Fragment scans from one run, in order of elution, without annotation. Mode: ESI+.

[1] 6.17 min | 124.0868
# ++++, over 50%
124.085
# +++, 15 to 50%
124.035
# ++, 4 to 15%
123.963 / 124.126

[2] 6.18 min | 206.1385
# ++++, over 50%
206.136
# +++, 15 to 50%
188.127
# ++, 4 to 15%
76.074 / 76.099 / 102.055 / 138.067 / 142.122 / 158.117 / 160.112 / 170.108

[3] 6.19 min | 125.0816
# ++++, over 50%
125.083
# +++, 15 to 50%
84.958

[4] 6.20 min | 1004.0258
# ++++, over 50%
943.997
# +++, 15 to 50%
98.994 / 228.122 / 485.268 / 692.996 / 718.780 / 896.026 / 904.617
# ++, 4 to 15%
256.129 / 263.053 / 483.079 / 530.683 / 598.960 / 650.696 / 662.625 / 741.082 / 745.108 / 797.308 / 829.550 / 900.835 / 944.998 / 945.728 / 947.971 / 955.880 / 960.046 / 964.429 / 969.482 / 983.059

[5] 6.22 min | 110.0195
# ++++, over 50%
110.019
# +++, 15 to 50%
90.006 / 99.011
# ++, 4 to 15%
99.939

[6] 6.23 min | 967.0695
# ++++, over 50%
922.015 / 923.022
# ++, 4 to 15%
225.927 / 228.118 / 259.056 / 317.914 / 320.869 / 383.948 / 409.834 / 411.838 / 431.938 / 540.055 / 564.957 / 584.004 / 680.783 / 707.941 / 757.451 / 789.959 / 791.682 / 807.694 / 812.750 / 901.633 / 905.451 / 907.083 / 913.914 / 924.013 / 949.123 / 965.034

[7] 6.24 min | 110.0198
# ++++, over 50%
87.007 / 110.021
# +++, 15 to 50%
98.012 / 99.012

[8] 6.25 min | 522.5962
# ++++, over 50%
522.600
# ++, 4 to 15%
192.962 / 262.108 / 298.340 / 310.195 / 310.853 / 322.753 / 329.883 / 343.005 / 349.971 / 427.923 / 445.471 / 466.962 / 477.511 / 509.993
# +, up to 4%
270.312

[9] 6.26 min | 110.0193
# ++++, over 50%
77.997 / 87.003 / 90.004 / 110.022

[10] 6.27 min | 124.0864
# ++++, over 50%
124.085
# ++, 4 to 15%
84.958

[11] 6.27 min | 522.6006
# ++++, over 50%
522.601
# +++, 15 to 50%
270.319 / 402.226
# ++, 4 to 15%
169.986 / 226.106 / 270.057 / 271.319 / 319.213 / 402.001 / 468.055 / 477.108 / 479.902 / 484.152 / 507.985 / 519.531

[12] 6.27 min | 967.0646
# ++++, over 50%
922.002
# +++, 15 to 50%
115.960 / 245.937 / 896.180 / 923.013
# ++, 4 to 15%
228.119 / 229.122 / 434.687 / 453.954 / 455.116 / 520.855 / 542.811 / 561.155 / 562.340 / 594.661 / 605.886 / 611.026 / 705.841 / 743.006 / 747.941 / 756.636 / 789.996 / 791.000 / 813.650 / 818.667 / 837.594 / 893.493 / 922.961

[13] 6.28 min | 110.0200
# ++++, over 50%
87.003
# +++, 15 to 50%
82.999 / 89.010 / 110.021
# ++, 4 to 15%
83.059 / 99.010 / 102.010
# +, up to 4%
98.998

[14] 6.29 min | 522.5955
# ++++, over 50%
522.596
# ++, 4 to 15%
107.961 / 217.984 / 234.831 / 236.063 / 244.087 / 246.992 / 262.099 / 287.252 / 338.228 / 344.011 / 419.081 / 455.862 / 484.760 / 498.991
# +, up to 4%
280.062 / 289.817 / 321.199

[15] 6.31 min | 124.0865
# ++++, over 50%
124.086
# +++, 15 to 50%
124.119
# ++, 4 to 15%
123.090 / 124.505

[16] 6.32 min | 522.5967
# ++++, over 50%
522.599
# ++, 4 to 15%
240.884 / 247.927 / 270.300 / 270.317 / 279.997 / 302.044 / 447.976 / 464.760 / 483.357 / 496.955 / 501.019
# +, up to 4%
290.264 / 298.811 / 353.000

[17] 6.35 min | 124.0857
# ++++, over 50%
124.088
# ++, 4 to 15%
83.976 / 113.956 / 115.965

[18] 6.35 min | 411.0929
# ++++, over 50%
411.092
# ++, 4 to 15%
133.098 / 225.058 / 243.206 / 313.213 / 359.059 / 367.823 / 377.317 / 409.380
# +, up to 4%
355.195

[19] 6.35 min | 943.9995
# ++++, over 50%
943.989
# +++, 15 to 50%
466.016 / 538.519 / 767.143 / 775.140 / 787.012 / 832.565
# ++, 4 to 15%
213.889 / 300.932 / 416.029 / 504.066 / 598.706 / 599.868 / 621.184 / 743.904 / 815.893 / 827.529 / 831.042 / 900.128 / 904.866 / 905.960 / 921.989 / 927.279

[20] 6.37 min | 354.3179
# ++++, over 50%
354.313
# +++, 15 to 50%
101.043 / 286.101 / 331.297
# ++, 4 to 15%
107.054 / 168.124 / 206.139 / 228.116 / 229.117 / 258.232 / 260.044 / 277.211 / 296.038 / 302.888 / 308.863 / 313.300 / 328.861 / 331.331 / 332.200 / 332.307 / 349.314
# +, up to 4%
161.088 / 223.164

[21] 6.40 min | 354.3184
# ++++, over 50%
354.319
# +++, 15 to 50%
113.079 / 113.133 / 131.086 / 217.958 / 228.116 / 259.782 / 266.158 / 279.239 / 284.240 / 319.055 / 331.287 / 333.052 / 333.172 / 333.300 / 349.306
# ++, 4 to 15%
117.069 / 243.051 / 282.054 / 331.891

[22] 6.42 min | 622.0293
# ++++, over 50%
622.028
# ++, 4 to 15%
225.930 / 285.814 / 310.935 / 327.971 / 332.942 / 333.961 / 335.249 / 337.106 / 351.956 / 352.949 / 358.955 / 393.971 / 425.727 / 455.986 / 476.000 / 540.002 / 559.005 / 608.866 / 620.307
# +, up to 4%
250.802 / 290.927 / 332.864 / 394.667 / 476.915 / 538.010 / 545.915 / 600.062

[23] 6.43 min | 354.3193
# ++++, over 50%
331.302 / 354.316
# +++, 15 to 50%
111.061 / 131.082 / 147.081 / 225.207 / 228.116 / 234.842 / 296.034 / 311.754 / 314.292 / 320.136 / 332.268 / 338.292
# ++, 4 to 15%
129.051 / 298.040 / 315.832 / 332.046 / 335.282

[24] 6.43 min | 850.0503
# ++++, over 50%
807.991
# +++, 15 to 50%
171.066 / 194.015 / 211.088 / 227.003 / 228.117 / 250.809 / 250.919 / 275.919 / 319.920 / 450.951 / 462.104 / 497.864 / 583.969 / 675.985 / 676.530 / 770.838 / 808.123 / 810.005 / 850.049
# ++, 4 to 15%
213.109 / 249.911 / 313.192 / 439.174 / 521.955 / 540.609 / 661.747 / 676.938

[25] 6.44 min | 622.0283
# ++++, over 50%
622.035
# +++, 15 to 50%
540.005
# ++, 4 to 15%
210.915 / 223.932 / 229.137 / 267.932 / 268.941 / 288.953 / 327.962 / 329.184 / 332.977 / 393.973 / 413.974 / 415.974 / 419.678 / 448.002 / 475.999 / 478.003 / 496.004 / 545.779 / 558.031 / 604.763 / 618.451

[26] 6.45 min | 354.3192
# ++++, over 50%
354.315
# +++, 15 to 50%
99.064 / 131.085 / 229.125 / 313.288 / 331.298 / 332.308 / 349.300
# ++, 4 to 15%
79.002 / 103.044 / 125.974 / 143.089 / 161.095 / 186.927 / 212.030 / 228.116 / 254.104 / 295.278 / 314.318 / 319.340 / 324.762 / 329.891 / 332.960 / 337.264 / 352.354
# +, up to 4%
256.946 / 293.248 / 318.154

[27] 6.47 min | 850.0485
# ++++, over 50%
808.014
# +++, 15 to 50%
228.116 / 449.965 / 659.975 / 850.040
# ++, 4 to 15%
295.042 / 361.874 / 435.125 / 481.032 / 563.955 / 564.956 / 613.013 / 663.037 / 676.003 / 729.664 / 729.859 / 752.924 / 768.942 / 778.738 / 797.540 / 804.981 / 807.933 / 808.993 / 809.057 / 810.827 / 817.752
# +, up to 4%
208.092

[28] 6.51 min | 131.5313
# ++++, over 50%
86.103 / 90.903 / 100.013 / 112.018 / 121.020
# +++, 15 to 50%
117.955

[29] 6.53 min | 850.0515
# ++++, over 50%
807.997
# +++, 15 to 50%
228.118 / 461.005 / 657.978 / 675.977 / 697.718 / 787.983 / 850.047
# ++, 4 to 15%
236.002 / 244.089 / 248.913 / 297.936 / 327.933 / 498.811 / 546.290 / 563.970 / 572.789 / 612.610 / 776.892 / 788.472 / 809.004 / 809.955 / 809.995 / 832.662 / 842.959 / 846.792
# +, up to 4%
817.632

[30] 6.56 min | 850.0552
# ++++, over 50%
807.986 / 850.058
# +++, 15 to 50%
228.121 / 234.016 / 248.917 / 441.016 / 443.225 / 452.933 / 609.794 / 656.978 / 675.981 / 682.663 / 702.698
# ++, 4 to 15%
441.991 / 565.953 / 724.854 / 809.002 / 810.756

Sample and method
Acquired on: maXis
Run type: blank
Study: skin swabs
Keywords: skin swabs, lesions
MassIVE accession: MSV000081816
